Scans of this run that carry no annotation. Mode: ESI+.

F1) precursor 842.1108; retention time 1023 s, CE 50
peak_list = [
    (400.1590,296),
    (425.2155,247),
    (467.1915,260),
    (524.2429,245),
    (538.2249,258),
    (553.3064,523),
    (554.3021,353),
    (604.3355,240),
    (654.3588,1000),
    (655.3699,272),
    (664.3480,272),
    (693.3742,403),
    (749.4453,336),
    (750.4326,254),
    (767.4483,980),
    (768.4473,596),
    (772.4258,271),
    (773.4302,317),
    (775.4203,272),
    (795.4177,314),
    (818.4328,294),
    (835.7145,259),
    (842.1083,260)
]

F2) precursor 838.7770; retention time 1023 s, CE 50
peak_list = [
    (110.0711,1000),
    (120.0809,582),
    (129.1023,227),
    (498.2940,145)
]

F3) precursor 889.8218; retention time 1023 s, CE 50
peak_list = [
    (443.6975,388),
    (553.3068,699),
    (654.3636,783),
    (655.3610,390),
    (767.4514,1000),
    (836.4120,426),
    (840.4471,452),
    (866.5093,457)
]

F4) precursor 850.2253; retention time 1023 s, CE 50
peak_list = [
    (453.2307,707),
    (767.4536,1000)
]

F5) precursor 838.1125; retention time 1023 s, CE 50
peak_list = [
    (99.4565,307),
    (110.0711,1000),
    (150.3424,281)
]

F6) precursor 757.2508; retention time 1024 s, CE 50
peak_list = [
    (405.2214,382),
    (412.2324,304),
    (435.4371,261),
    (467.1888,602),
    (538.2223,514),
    (553.3157,573),
    (637.3159,327),
    (654.3611,1000),
    (655.3427,348),
    (671.3704,292),
    (750.4269,429)
]

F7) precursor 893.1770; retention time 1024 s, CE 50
peak_list = [
    (478.9165,371),
    (495.2601,471),
    (558.2919,372),
    (654.3567,1000),
    (767.4457,903),
    (857.4360,692),
    (861.4535,666),
    (866.5184,600)
]

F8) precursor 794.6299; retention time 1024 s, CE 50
peak_list = [
    (110.0713,1000),
    (155.7195,597),
    (167.8905,609),
    (228.4307,787),
    (773.1167,659)
]

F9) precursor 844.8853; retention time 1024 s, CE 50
peak_list = [
    (844.4211,1000),
    (844.7545,890),
    (844.9492,652),
    (866.5282,613),
    (997.4870,648)
]

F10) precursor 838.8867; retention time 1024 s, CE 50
peak_list = [
    (110.0711,1000),
    (116.0007,157),
    (120.0810,650),
    (129.1022,465)
]

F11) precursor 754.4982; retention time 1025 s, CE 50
peak_list = [
    (98.8283,745),
    (113.5001,1000),
    (123.1896,780),
    (138.7121,953),
    (145.2349,759),
    (145.3817,724),
    (240.2648,790),
    (350.1106,786),
    (432.0629,992)
]

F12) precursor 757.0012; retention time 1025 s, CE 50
peak_list = [
    (467.1909,412),
    (524.2452,274),
    (538.2233,329),
    (553.3090,457),
    (554.3190,242),
    (599.3482,266),
    (637.3221,455),
    (654.3601,1000),
    (655.3624,388),
    (738.3766,315)
]

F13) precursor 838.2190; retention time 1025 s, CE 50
peak_list = [
    (110.0716,1000),
    (120.0815,699),
    (250.7822,471),
    (295.8773,477),
    (346.9669,577),
    (395.2286,523)
]

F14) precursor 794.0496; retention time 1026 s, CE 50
peak_list = [
    (110.0718,1000),
    (130.4832,789),
    (135.7263,738),
    (234.5475,858),
    (290.5405,732),
    (312.9488,985),
    (317.4082,827),
    (365.6227,900),
    (373.9025,924)
]

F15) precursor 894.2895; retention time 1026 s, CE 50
peak_list = [
    (525.3597,525),
    (553.3153,627),
    (654.3656,1000),
    (745.9074,514),
    (767.4391,938),
    (849.5499,658)
]

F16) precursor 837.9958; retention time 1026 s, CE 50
peak_list = [
    (110.0715,1000),
    (228.4291,383)
]

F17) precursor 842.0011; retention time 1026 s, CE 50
peak_list = [
    (400.1640,379),
    (405.2265,227),
    (441.1924,227),
    (453.2117,221),
    (467.1888,373),
    (524.2498,388),
    (553.3063,385),
    (610.2940,220),
    (621.3462,252),
    (637.3111,246),
    (654.3529,920),
    (655.3506,402),
    (656.3735,354),
    (693.3901,214),
    (734.4156,261),
    (749.4483,294),
    (767.4426,1000),
    (768.4489,659),
    (772.4238,331),
    (772.9283,291),
    (780.4370,235),
    (813.4135,288),
    (820.4877,389)
]

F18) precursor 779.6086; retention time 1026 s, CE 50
peak_list = [
    (508.1773,1000),
    (749.6395,876)
]

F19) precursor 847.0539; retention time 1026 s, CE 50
peak_list = [
    (535.4869,812),
    (654.3558,1000),
    (767.4413,952)
]

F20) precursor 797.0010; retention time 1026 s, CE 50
peak_list = [
    (445.2079,203),
    (466.2763,225),
    (467.1882,286),
    (476.2601,167),
    (479.2690,196),
    (497.2134,165),
    (524.2474,264),
    (538.2258,237),
    (546.2574,192),
    (553.3085,482),
    (593.3331,223),
    (607.3600,191),
    (637.3316,181),
    (654.3577,928),
    (655.3617,379),
    (656.8702,198),
    (693.3832,239),
    (724.3708,148),
    (749.4474,278),
    (767.4404,1000),
    (768.4470,274),
    (772.4246,214),
    (772.9207,242),
    (773.4312,168),
    (791.4122,173)
]

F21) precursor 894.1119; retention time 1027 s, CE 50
peak_list = [
    (474.1828,526),
    (553.3035,594),
    (654.3523,737),
    (749.4606,652),
    (767.4525,1000)
]

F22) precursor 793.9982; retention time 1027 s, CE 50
peak_list = [
    (84.0805,947),
    (224.6795,1000)
]

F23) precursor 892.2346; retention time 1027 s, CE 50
peak_list = [
    (467.1906,434),
    (554.2798,631),
    (627.3038,384),
    (654.3577,1000),
    (655.3616,451),
    (737.3273,379),
    (767.4446,705),
    (791.4250,540),
    (820.4772,478),
    (828.1302,473),
    (831.1450,491),
    (840.4693,442),
    (872.6884,467)
]

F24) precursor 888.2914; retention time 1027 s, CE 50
peak_list = [
    (110.0711,1000),
    (120.0808,466),
    (129.1026,523),
    (197.8245,201)
]

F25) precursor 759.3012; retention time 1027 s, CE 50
peak_list = [
    (482.2656,1000)
]

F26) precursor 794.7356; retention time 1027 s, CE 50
peak_list = [
    (110.0708,958),
    (125.7307,718),
    (173.3824,575),
    (228.4304,1000),
    (295.5751,574)
]

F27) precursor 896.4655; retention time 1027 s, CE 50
peak_list = [
    (421.1279,590),
    (490.0010,552),
    (513.7319,671),
    (538.2335,726),
    (654.3606,949),
    (767.4442,1000),
    (852.3259,805)
]

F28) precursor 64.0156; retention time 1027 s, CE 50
peak_list = [
    (41.4305,859),
    (42.0392,731),
    (42.0801,922),
    (42.6879,910),
    (43.9158,785),
    (44.0550,828),
    (44.1024,886),
    (44.9304,768),
    (45.1780,847),
    (45.4941,898),
    (45.7532,844),
    (46.0674,938),
    (46.1563,969),
    (46.9117,742),
    (47.0383,920),
    (48.0139,866),
    (49.4494,856),
    (49.7705,850),
    (50.4708,872),
    (50.9011,813),
    (51.5647,858),
    (52.4082,888),
    (53.3155,1000),
    (55.9875,753),
    (56.3939,835),
    (57.0431,965),
    (58.9810,801)
]

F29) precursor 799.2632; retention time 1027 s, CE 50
peak_list = [
    (491.4557,623),
    (553.3126,483),
    (566.3045,564),
    (649.6699,496),
    (654.3591,937),
    (767.4446,1000),
    (772.4198,655),
    (773.6873,634)
]

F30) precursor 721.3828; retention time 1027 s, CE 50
peak_list = [
    (540.3112,625),
    (719.5684,1000)
]

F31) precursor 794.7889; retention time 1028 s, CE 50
peak_list = [
    (83.9084,510),
    (107.9020,501),
    (110.0713,1000),
    (621.5331,609)
]

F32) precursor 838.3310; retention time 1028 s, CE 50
peak_list = [
    (110.0716,1000),
    (120.0814,444),
    (129.1030,365),
    (135.8937,289),
    (147.8984,278),
    (167.9570,277),
    (279.9785,350),
    (321.2669,290)
]

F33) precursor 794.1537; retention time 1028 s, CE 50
peak_list = [
    (115.0350,707),
    (156.8978,729),
    (259.1644,728),
    (371.0430,809),
    (792.1986,1000)
]

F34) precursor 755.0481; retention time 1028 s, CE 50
peak_list = [
    (79.7462,661),
    (107.5795,689),
    (175.3627,708),
    (228.4256,1000)
]

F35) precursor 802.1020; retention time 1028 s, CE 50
peak_list = [
    (1185.5397,950),
    (1767.2422,832),
    (3684.3799,1000)
]

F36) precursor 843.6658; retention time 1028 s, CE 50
peak_list = [
    (654.3576,1000),
    (693.3784,582),
    (752.4333,660),
    (759.9175,594),
    (767.4507,738),
    (768.4537,803),
    (772.4344,926),
    (783.4124,654),
    (813.4181,815),
    (820.4855,674)
]

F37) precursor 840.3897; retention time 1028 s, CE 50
peak_list = [
    (473.5170,498),
    (524.2413,604),
    (654.3640,1000),
    (767.4363,777),
    (791.4086,571)
]

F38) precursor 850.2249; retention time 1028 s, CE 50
peak_list = [
    (445.8498,738),
    (454.9686,830),
    (813.6002,943),
    (837.3228,1000)
]

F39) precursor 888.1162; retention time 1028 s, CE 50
peak_list = [
    (783.6210,831),
    (792.4459,1000)
]

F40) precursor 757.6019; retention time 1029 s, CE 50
peak_list = [
    (451.2232,457),
    (536.2858,474),
    (553.3138,850),
    (637.3293,472),
    (654.3553,1000),
    (727.3817,519),
    (749.4265,479)
]

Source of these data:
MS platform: Thermo Orbitrap Exploris 240
Sample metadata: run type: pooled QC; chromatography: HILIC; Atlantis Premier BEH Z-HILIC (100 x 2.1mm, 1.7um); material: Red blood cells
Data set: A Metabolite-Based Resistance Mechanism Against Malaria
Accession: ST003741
